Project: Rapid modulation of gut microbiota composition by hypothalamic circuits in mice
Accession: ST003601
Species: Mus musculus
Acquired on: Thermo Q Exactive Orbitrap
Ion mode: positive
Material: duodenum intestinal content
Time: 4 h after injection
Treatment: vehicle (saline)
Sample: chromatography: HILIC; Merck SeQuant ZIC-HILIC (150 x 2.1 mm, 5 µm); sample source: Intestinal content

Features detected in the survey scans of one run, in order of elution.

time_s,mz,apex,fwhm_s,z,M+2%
943,210.124,4.3e4,22,-,-
943,139.988,4.3e4,29,-,-
943,164.107,3.9e4,29,-,-
946,255.145,7.2e5,16,-,-
946,151.035,6.2e5,54,-,-
946,67.042,4.4e5,13,-,-
946,165.051,1.7e5,67,-,-
946,783.436,1.7e5,13,-,-
946,533.325,1.7e5,19,-,-
946,345.224,1.2e5,13,-,-
946,153.033,1.1e5,45,-,-
946,148.994,8.8e4,48,-,-
946,192.062,7.9e4,51,-,-
946,209.946,7.4e4,45,-,-
946,114.051,7.0e4,57,-,-
946,90.977,6.7e4,51,-,-
946,174.124,6.0e4,22,-,-
946,159.113,5.0e4,58,-,-
946,158.964,4.5e4,45,-,-
946,538.518,4.2e4,26,-,-
946,168.025,3.9e4,16,-,-
949,414.271,1.0e5,13,-,-
949,94.045,4.5e4,25,-,-
952,342.177,2.0e5,13,-,-
952,361.244,1.5e5,19,-,-
952,435.234,7.5e4,13,-,-
952,322.274,4.7e4,42,-,-
956,271.152,1.0e6,16,2,-
956,541.298,4.9e5,13,1,-
956,192.074,8.4e4,16,-,-
956,563.279,4.2e4,13,-,-
959,418.266,2.6e5,16,-,-
962,132.066,1.1e6,134,-,-
962,260.197,5.3e5,16,-,-
962,259.086,3.8e5,13,-,-
962,114.034,3.6e5,26,-,-
962,118.065,5.6e4,54,-,-
962,85.076,4.6e4,13,-,-
965,205.119,2.0e5,16,-,-
965,154.072,8.6e4,51,-,-
